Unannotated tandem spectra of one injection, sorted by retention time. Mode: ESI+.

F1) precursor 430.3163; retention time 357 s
Main peaks (above 20% of base peak) | 430.3192
Other peaks (below 20%) | 99.0804, 107.0850, 123.0789, 133.1004, 145.0990, 170.0132, 178.0207, 179.1406, 185.9860, 188.2199, 197.1335, 217.1134, 225.1393, 240.1674, 244.0944, 246.0005, 252.8081, 255.2184, 269.1674, 287.2246, 292.2365, 293.9439, 294.8510, 303.0319, 304.1534, 305.0286, 320.9377, 343.1384, 354.1505, 359.2158, 375.1458, 377.0471, 378.4254, 383.1159, 396.1008

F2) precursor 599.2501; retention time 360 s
Main peaks (above 20% of base peak) | 257.1276, 297.1199, 299.1413, 300.1402, 599.2563
Other peaks (below 20%) | 180.1050, 184.0727, 198.1263, 211.0898, 211.1210, 212.1293, 212.9412, 223.0921, 225.1035, 239.1169, 243.0904, 253.1314, 255.1479, 260.1191, 285.1275, 299.1079, 301.1268, 303.1424, 304.1378, 375.0001, 399.8000, 400.1630, 432.1484, 449.1634, 464.1735, 469.2379, 505.1984, 561.7161, 571.2731, 581.2455, 582.2460

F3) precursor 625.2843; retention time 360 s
Main peaks (above 20% of base peak) | 622.0292, 623.0302
Other peaks (below 20%) | 85.0277, 145.0493, 163.0640, 191.1090, 205.1209, 217.1205, 220.9681, 228.9132, 231.1436, 232.8602, 274.9306, 285.9489, 287.2005, 289.9372, 290.9292, 311.9451, 325.1237, 331.9547, 393.9729, 413.9758, 415.3195, 416.3257, 464.2399, 478.9939, 491.1267, 506.2868, 540.0048, 540.9954, 558.0226, 569.2626, 578.2180, 587.2696, 593.2513, 609.3382

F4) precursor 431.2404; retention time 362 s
Main peaks (above 20% of base peak) | 429.2253, 431.2356
Other peaks (below 20%) | 95.0214, 113.0575, 119.0843, 123.0811, 134.9426, 136.0845, 157.1259, 158.0811, 161.1332, 176.0754, 181.0884, 183.0872, 193.1209, 194.0845, 199.0062, 199.1512, 207.0800, 208.1291, 223.0595, 226.1104, 229.0819, 232.8928, 237.1066, 239.0809, 241.1734, 253.1286, 275.8859, 277.2482, 305.0563, 309.2290, 339.0734, 372.1443, 399.2464, 411.2165

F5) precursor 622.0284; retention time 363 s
Main peaks (above 20% of base peak) | 622.0274
Other peaks (below 20%) | 145.0964, 169.0855, 185.0654, 186.9655, 191.1085, 206.9691, 214.1710, 220.9698, 227.9173, 241.9429, 245.9390, 246.9200, 247.9335, 248.9290, 262.2466, 267.9432, 269.9272, 288.7725, 291.2699, 292.1049, 311.9510, 329.9601, 331.9522, 361.1221, 373.9587, 379.3008, 411.9751, 415.9806, 448.0523, 463.2351, 477.9802, 527.1074, 539.9933, 558.0148, 593.4525

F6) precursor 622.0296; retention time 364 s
Main peaks (above 20% of base peak) | 622.0286
Other peaks (below 20%) | 104.1076, 143.9839, 164.9360, 184.1468, 205.9588, 212.9145, 228.9117, 229.9202, 245.9361, 248.9193, 268.9477, 269.9374, 271.9324, 274.9286, 287.2022, 287.9551, 288.9329, 305.9544, 331.9530, 350.9546, 373.1966, 373.9704, 390.1753, 393.9667, 413.9857, 455.9960, 475.9958, 478.0008, 522.2853, 540.0103, 558.0129, 583.2639, 608.9789, 609.2374, 620.2791

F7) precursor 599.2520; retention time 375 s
Main peaks (above 20% of base peak) | 180.1017, 181.1048, 297.1206, 298.1218, 305.1927, 599.2539
Other peaks (below 20%) | 122.9225, 138.0896, 149.0238, 174.0784, 211.0860, 226.1104, 251.1189, 271.1091, 287.1400, 299.1359, 300.1386, 304.1873, 305.1544, 306.1971, 313.1198, 351.1831, 375.2179, 393.1383, 397.1479, 414.4314, 422.1661, 427.1335, 434.1741, 436.1880, 472.3018, 508.2139, 562.2059, 581.2318, 581.3179, 583.2435

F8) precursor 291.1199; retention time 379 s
Main peaks (above 20% of base peak) | 291.1219
Other peaks (below 20%) | 81.0712, 109.0981, 123.1184, 131.0691, 133.0982, 153.0929, 202.1087, 225.0416, 226.9565, 248.0856, 249.0662, 251.0297, 257.1855

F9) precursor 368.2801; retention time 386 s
Main peaks (above 20% of base peak) | 85.0271, 368.2823
Other peaks (below 20%) | 81.0728, 114.0641, 119.0866, 123.1137, 125.0967, 129.0555, 131.0003, 147.1186, 149.1323, 155.0846, 161.1358, 175.1290, 178.0764, 181.0842, 207.1761, 236.0666, 237.1409, 244.9671, 253.0903, 270.0327, 273.1685, 274.3090, 277.2183, 279.1207, 282.0968, 289.0709, 292.8395, 307.0521, 309.1161, 317.2413, 350.1700, 351.2202, 354.7526, 366.2278

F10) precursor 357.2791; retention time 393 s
Main peaks (above 20% of base peak) | 357.2811
Other peaks (below 20%) | 97.0665, 109.1005, 119.0857, 121.1007, 131.0873, 146.1034, 147.1260, 155.0067, 159.1175, 162.1405, 163.1156, 163.1403, 167.0831, 176.1581, 179.1099, 194.1252, 197.1318, 201.1716, 215.1778, 221.1568, 224.9163, 228.2354, 233.1137, 236.1713, 247.1695, 261.1858, 269.2373, 307.0745, 313.2512, 321.2148, 325.1182, 339.2186, 339.2721, 340.2697, 341.2945

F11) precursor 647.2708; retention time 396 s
Main peaks (above 20% of base peak) | 299.1420
Other peaks (below 20%) | 179.0265, 183.0902, 190.0876, 200.0720, 209.0724, 211.0907, 227.1553, 229.0974, 239.0889, 239.1148, 240.3053, 243.1091, 252.8799, 255.1080, 256.1125, 262.2597, 266.1035, 267.1081, 284.1166, 285.1114, 285.1863, 295.1012, 295.1673, 300.1480, 302.1331, 326.1255, 327.1299, 347.1544, 365.9113, 419.1021, 426.9982, 459.1667, 472.2431, 588.3221, 633.2053

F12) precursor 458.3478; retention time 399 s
Main peaks (above 20% of base peak) | 458.3500
Other peaks (below 20%) | 76.0382, 77.0002, 85.0275, 95.0838, 97.0999, 108.0938, 159.1159, 167.1453, 175.0431, 213.1697, 220.1345, 233.2304, 252.2338, 264.2748, 269.1735, 274.1270, 274.1638, 280.2371, 286.1389, 292.6985, 293.1293, 315.2480, 316.2844, 367.2984, 381.2681, 388.6833, 390.1578, 399.1849, 400.1383, 401.1914, 404.1646, 413.2776, 423.2585, 455.0848, 455.3400

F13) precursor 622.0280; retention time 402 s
Main peaks (above 20% of base peak) | 255.2127, 622.0298
Other peaks (below 20%) | 105.0730, 119.0864, 145.1049, 147.1156, 148.1238, 159.1186, 171.1144, 173.1295, 184.0698, 201.1644, 210.9165, 228.9053, 254.9149, 256.2157, 269.9383, 273.2224, 274.2220, 311.9452, 331.9573, 336.9488, 351.9609, 393.9678, 411.2975, 413.9773, 429.3008, 430.2961, 444.2054, 447.3106, 449.2509, 450.2545, 455.9800, 477.9876, 540.0066, 559.0024

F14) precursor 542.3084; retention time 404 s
Main peaks (above 20% of base peak) | 119.0811, 184.0716, 216.9742, 236.0829, 257.0940, 278.2959, 342.2709, 440.2520, 458.2666, 524.3038, 524.3475, 525.2857, 540.1041, 542.3065
Other peaks (below 20%) | 149.1316, 149.9470, 171.0893, 181.1192, 185.0725, 212.1390, 213.1124, 264.2734, 281.1430, 295.2208, 350.1407, 361.2001, 390.3014, 392.1361, 440.1740, 456.6864, 459.0566, 482.1242, 507.5091, 529.2095, 530.1906, 540.3753

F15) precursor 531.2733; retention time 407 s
Main peaks (above 20% of base peak) | 119.0854
Other peaks (below 20%) | 83.0496, 91.0527, 99.0441, 107.0854, 111.0420, 113.0582, 117.0707, 118.0855, 120.0879, 129.0510, 133.0649, 134.0669, 135.0795, 217.1204, 235.1486, 243.1031, 263.1289, 264.1339, 277.1113, 307.1109, 397.2040, 411.1725, 415.1974, 415.2176, 531.2710

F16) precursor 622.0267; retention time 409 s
Main peaks (above 20% of base peak) | 622.0267
Other peaks (below 20%) | 83.9706, 104.1077, 162.0024, 164.9556, 165.9440, 212.9117, 218.1060, 225.9290, 226.9176, 242.0335, 242.9286, 245.9422, 246.9203, 252.9342, 255.2007, 285.9598, 290.9272, 297.0908, 320.0238, 325.2972, 331.9563, 349.9716, 393.9765, 413.9760, 415.9920, 430.1649, 475.9912, 477.9764, 520.1394, 540.0093, 545.2081, 548.1365, 619.5797, 620.3069, 620.3408

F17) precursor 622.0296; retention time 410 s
Main peaks (above 20% of base peak) | 622.0280
Other peaks (below 20%) | 86.0962, 93.0725, 144.0083, 146.9832, 168.9720, 172.1524, 186.9611, 203.1364, 204.9679, 209.9361, 227.2270, 227.9258, 244.9346, 245.9315, 246.9222, 269.9365, 288.9400, 289.9468, 311.9453, 314.0050, 329.9586, 331.9537, 373.9735, 377.6541, 393.9580, 394.9787, 413.9789, 415.9757, 476.0028, 477.9825, 539.9955, 541.0139, 558.0192, 581.0711, 611.6843

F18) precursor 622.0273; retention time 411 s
Main peaks (above 20% of base peak) | 622.0319
Other peaks (below 20%) | 185.9834, 187.1328, 210.9248, 222.9186, 222.9675, 226.9086, 226.9812, 227.9223, 229.9149, 232.9231, 245.9354, 246.9240, 247.0696, 248.9161, 264.0379, 266.8120, 267.9390, 269.9325, 287.9527, 290.9255, 296.9388, 316.9403, 349.9700, 352.3678, 353.9709, 393.9650, 395.9700, 411.9658, 413.9774, 414.9591, 476.0109, 540.0051, 541.0168, 558.0134, 615.3394

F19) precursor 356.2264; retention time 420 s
Main peaks (above 20% of base peak) | 320.2020, 338.2166, 339.2203, 340.2210
Other peaks (below 20%) | 76.0373, 79.0529, 103.0686, 105.0718, 107.0694, 107.0847, 124.0164, 129.0721, 133.0308, 133.0629, 135.1231, 156.0896, 166.1562, 169.0845, 186.1393, 188.9829, 194.0971, 195.1377, 203.1262, 203.1762, 203.9485, 208.0849, 213.0006, 278.1918, 295.2288, 296.1465, 321.2102, 332.1072, 337.2481, 338.1277, 338.2752, 342.2031

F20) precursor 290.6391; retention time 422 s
Main peaks (above 20% of base peak) | 83.0197, 86.0980, 95.0860, 97.1047, 99.0474, 104.1022, 105.0427, 105.1076, 111.9912, 125.0007, 130.9993, 135.1096, 143.0878, 154.9942, 156.8283, 165.0208, 171.1150, 184.0779, 184.9132, 186.0282, 217.0691, 229.0024, 230.1990, 234.0542, 234.1412, 237.0221, 240.1002, 243.0074, 246.1442, 247.1013, 251.1443, 252.0304, 253.0481, 259.1866, 281.0953, 281.1887

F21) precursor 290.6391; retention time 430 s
Main peaks (above 20% of base peak) | 104.1049, 112.9928, 162.9450, 184.0735, 240.0973
Other peaks (below 20%) | 79.0535, 86.0978, 95.0151, 95.0847, 118.9161, 124.9961, 131.0010, 133.0288, 133.0641, 136.9309, 154.9407, 166.0630, 166.9340, 167.0317, 178.9981, 180.9563, 181.0976, 190.9629, 212.0717, 226.0151, 228.9755, 254.9986, 261.1035, 271.2521, 278.2158, 284.9344

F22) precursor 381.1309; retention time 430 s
Main peaks (above 20% of base peak) | 381.1303
Other peaks (below 20%) | 79.0526, 84.9605, 101.0580, 117.0686, 119.0861, 125.0184, 133.0845, 139.1111, 147.1176, 155.1044, 171.0316, 184.0733, 185.0149, 189.0882, 196.9243, 198.0792, 199.1465, 215.1900, 245.1912, 248.2219, 264.2622, 267.0646, 267.1414, 274.1419, 279.1899, 283.1589, 284.2961, 285.3001, 303.1545, 319.2761, 334.2307, 335.1922, 353.0086, 365.1797, 375.9386

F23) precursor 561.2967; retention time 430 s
Main peaks (above 20% of base peak) | 104.1074, 505.2315, 561.2991
Other peaks (below 20%) | 86.0954, 103.9649, 105.1093, 109.1012, 117.0703, 122.0294, 131.0832, 133.1011, 145.0194, 146.9808, 154.9453, 162.9474, 180.9588, 184.0745, 195.0313, 240.1141, 242.9962, 261.2335, 322.0670, 333.1674, 341.1740, 357.1673, 359.2437, 381.2386, 397.1844, 461.2191, 477.1716, 485.2527, 506.2345, 507.2431, 524.3322, 531.7723, 542.3151

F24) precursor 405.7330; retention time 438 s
Main peaks (above 20% of base peak) | 147.1176, 177.1647, 210.0842, 239.1784, 250.1520, 276.1472, 309.1484, 317.1328, 318.1511, 325.2639, 335.1528, 337.2290, 344.2194, 365.1710, 381.1606, 383.2269
Other peaks (below 20%) | 104.1069, 124.9991, 149.1350, 153.0098, 159.0411, 161.0240, 163.9805, 233.1514, 266.2173, 267.1205, 284.1940, 293.1611, 335.1250, 339.1501, 339.2022, 344.1789, 353.1716, 355.1911, 363.1626, 369.2890

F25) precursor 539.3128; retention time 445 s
Main peaks (above 20% of base peak) | 184.0732
Other peaks (below 20%) | 86.0961, 104.1067, 124.9999, 146.9819, 178.0001, 337.2744, 338.2769, 359.2558, 483.2499, 484.2534, 539.3149

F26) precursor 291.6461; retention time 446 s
Main peaks (above 20% of base peak) | 104.1055, 124.9985, 162.9452, 184.0727, 240.0984, 249.1867
Other peaks (below 20%) | 86.0946, 91.0530, 93.0700, 95.0845, 118.9206, 136.9273, 143.8787, 147.0123, 158.0100, 165.0253, 166.0651, 167.0637, 177.0500, 180.9536, 181.0262, 193.0587, 198.9679, 210.9641, 211.1049, 216.9771, 217.0839, 228.9762, 233.0886, 245.0848, 253.0985, 283.1388

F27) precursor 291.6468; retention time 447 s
Main peaks (above 20% of base peak) | 104.1060, 125.0011, 162.9471, 166.0625, 184.0737, 240.1004, 249.1830, 283.1434
Other peaks (below 20%) | 86.0959, 91.0530, 99.0451, 110.9756, 135.9240, 159.0384, 161.0966, 167.0467, 172.9563, 175.0802, 180.9586, 185.0795, 189.0415, 193.0540, 198.9647, 203.1082, 228.9765, 229.0714, 231.0720, 233.1550, 238.0792, 241.1053, 243.0614, 255.1336, 263.1031

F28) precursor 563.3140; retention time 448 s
Main peaks (above 20% of base peak) | 184.0733
Other peaks (below 20%) | 86.0966, 104.1067, 124.9990, 146.9821, 166.0617, 361.2735, 383.2560, 507.2466, 550.3328, 563.3130

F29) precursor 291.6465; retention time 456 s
Main peaks (above 20% of base peak) | 86.0955, 104.1078, 112.9915, 118.9217, 131.0020, 181.0275, 184.0717, 240.1029
Other peaks (below 20%) | 80.0588, 91.0512, 95.0833, 105.0720, 124.9929, 130.0266, 131.0879, 136.9304, 149.0430, 160.9400, 162.9480, 166.0597, 172.0525, 180.9539, 198.9720, 216.9798, 219.1777, 231.0564, 251.1164, 257.2191, 264.0648

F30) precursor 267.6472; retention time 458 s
Main peaks (above 20% of base peak) | 86.0976, 118.9220, 124.9996, 136.9298, 154.9408, 172.9577, 180.9509, 184.0729, 185.0781, 240.1006, 241.1045
Other peaks (below 20%) | 83.0971, 110.9748, 112.9924, 130.9927, 139.0337, 150.0383, 151.9158, 160.9505, 168.0450, 181.0252, 183.1605, 183.9818, 184.0461, 184.9932, 201.0014, 215.8307, 216.9636, 240.0743, 244.0264, 251.2027

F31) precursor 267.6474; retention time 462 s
Main peaks (above 20% of base peak) | 86.0972, 98.9829, 118.9197, 184.0736, 240.1005
Other peaks (below 20%) | 79.9161, 81.0684, 82.0771, 85.1040, 99.0462, 112.9904, 121.0186, 124.9996, 125.0910, 136.9313, 137.1356, 139.0286, 151.9281, 155.0513, 163.9520, 181.0262, 191.1771, 198.9679, 211.1318, 214.1431, 216.9739, 225.1104, 233.2279, 241.1004, 249.1892

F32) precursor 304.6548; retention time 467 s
Main peaks (above 20% of base peak) | 91.0531, 104.1090, 112.9913, 119.0840, 124.9976, 130.9982, 136.9317, 149.0136, 162.9472, 167.0479, 172.9566, 180.9564, 184.0731, 185.0713, 240.1011
Other peaks (below 20%) | 80.0555, 86.0968, 108.0872, 133.0988, 154.9375, 163.1521, 192.9503, 210.9787, 216.0368, 228.9797, 233.0886, 236.9858, 240.0400, 247.0831, 273.0067, 274.0029, 296.1514, 302.9983

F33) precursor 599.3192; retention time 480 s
Main peaks (above 20% of base peak) | 184.0729, 339.2908, 340.2910
Other peaks (below 20%) | 86.0963, 95.0889, 97.1018, 104.1070, 106.1164, 116.9983, 121.0986, 123.1177, 149.1310, 155.0114, 173.0240, 185.0755, 253.0971, 261.0405, 262.0526, 265.2584, 291.1018, 321.2122, 335.0778, 339.2327, 341.3055, 342.2948, 393.1738, 419.2722, 485.2582, 495.7422, 564.3018, 581.3039, 582.3038, 596.3721, 596.4336, 597.3804, 597.4224

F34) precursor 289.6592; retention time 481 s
Main peaks (above 20% of base peak) | 83.0861, 86.0940, 97.0991, 104.1082, 109.1040, 112.9901, 123.1184, 124.9990, 130.9975, 174.0351, 182.9832, 184.0698, 196.9331, 203.0458, 210.9612, 228.9810, 240.1019, 241.0992, 253.1535, 256.0093, 258.0119, 270.1611
Other peaks (below 20%) | 76.9960, 112.9679, 166.0223, 176.0283, 181.0265, 194.0333, 231.9183, 244.0227, 270.2564, 270.9746, 280.1472, 280.7986

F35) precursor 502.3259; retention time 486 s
Main peaks (above 20% of base peak) | 104.1080, 146.9832, 184.0740, 443.2496, 444.2598
Other peaks (below 20%) | 86.0996, 112.0880, 118.0875, 123.1122, 145.1043, 155.0842, 167.0961, 217.0453, 233.0518, 253.0398, 263.2369, 285.2114, 305.2482, 308.3143, 321.2321, 328.1160, 331.2644, 336.3002, 361.1937, 383.3274, 405.3093, 415.0132, 427.7378, 445.2668, 447.3427, 451.2935, 459.2369, 459.4637, 497.9982, 499.3324, 500.3053

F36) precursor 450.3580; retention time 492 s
Main peaks (above 20% of base peak) | 450.3572
Other peaks (below 20%) | 81.0693, 85.0273, 95.0866, 98.9837, 99.0783, 109.1004, 130.0788, 133.0672, 133.1024, 135.1142, 139.1032, 144.1024, 149.0937, 155.0014, 161.1359, 163.1496, 165.1664, 173.1335, 174.1420, 184.0726, 235.1717, 245.2291, 263.2427, 264.2398, 274.8432, 305.6661, 322.2520, 337.2700, 337.2984, 401.3501, 403.7328, 431.2992, 434.2975, 448.2722, 448.3083

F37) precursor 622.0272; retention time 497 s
Main peaks (above 20% of base peak) | 104.1082, 622.0259
Other peaks (below 20%) | 86.0954, 118.9424, 131.0828, 184.0724, 199.0737, 227.9242, 229.9212, 245.0032, 248.9174, 251.1316, 251.9329, 254.9259, 269.9409, 271.2436, 276.8079, 279.1250, 295.9614, 297.1299, 299.1311, 308.2269, 309.0821, 317.0643, 333.1469, 347.1204, 349.2310, 360.0935, 366.3016, 373.9528, 376.8212, 477.9806, 498.7657, 525.1532, 540.0136, 559.0165

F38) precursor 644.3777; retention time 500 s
Main peaks (above 20% of base peak) | 188.0925, 255.1184, 341.1751, 341.3062, 342.3086, 560.3383, 608.3613, 626.3700, 641.3504, 644.3822
Other peaks (below 20%) | 104.1091, 184.0704, 188.9181, 206.1018, 211.0755, 213.0993, 220.0379, 225.0874, 310.6752, 337.2087, 349.2329, 359.1857, 366.2113, 373.2126, 439.0658, 481.7688, 494.1704, 495.3258, 542.3372, 572.2899, 590.3432, 609.3609, 610.3784, 623.3855, 626.3220, 627.3549

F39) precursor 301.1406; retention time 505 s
Main peaks (above 20% of base peak) | 301.1386
Other peaks (below 20%) | 134.0960, 136.9315, 137.0618, 139.0783, 155.0885, 165.0858, 165.8665, 170.0905, 183.0698, 185.0922, 192.9522, 199.1220, 202.8737, 203.1379, 211.0959, 215.1819, 217.9503, 224.9222, 225.1048, 226.1440, 245.0371, 245.2275, 247.1746, 249.9848, 269.1299, 270.1121, 282.0477, 282.2453, 283.2026, 285.1281, 285.2214, 287.1469, 291.1658, 299.1432, 299.1721

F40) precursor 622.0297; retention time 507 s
Main peaks (above 20% of base peak) | 622.0302
Other peaks (below 20%) | 85.1002, 104.0916, 124.0364, 124.9974, 131.0312, 131.9555, 146.9832, 169.9516, 184.0755, 203.0582, 221.9236, 229.9239, 239.0866, 245.9334, 248.9169, 283.0218, 290.9326, 297.2375, 299.9954, 301.1166, 302.1319, 311.9487, 341.3088, 342.3075, 373.1647, 387.1947, 391.2267, 393.9736, 437.7404, 477.9922, 517.3656, 540.0069, 561.2914, 577.2419, 620.3581

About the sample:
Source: Homo sapiens
Acquired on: maXis 4G
Preparation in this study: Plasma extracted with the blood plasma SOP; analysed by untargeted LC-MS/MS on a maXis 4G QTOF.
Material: blood plasma
Clinical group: healthy
Project: Nobel twin study blood plasma
Keywords: blood, serum, twins, NAFLD, Cirrhosis
Accession: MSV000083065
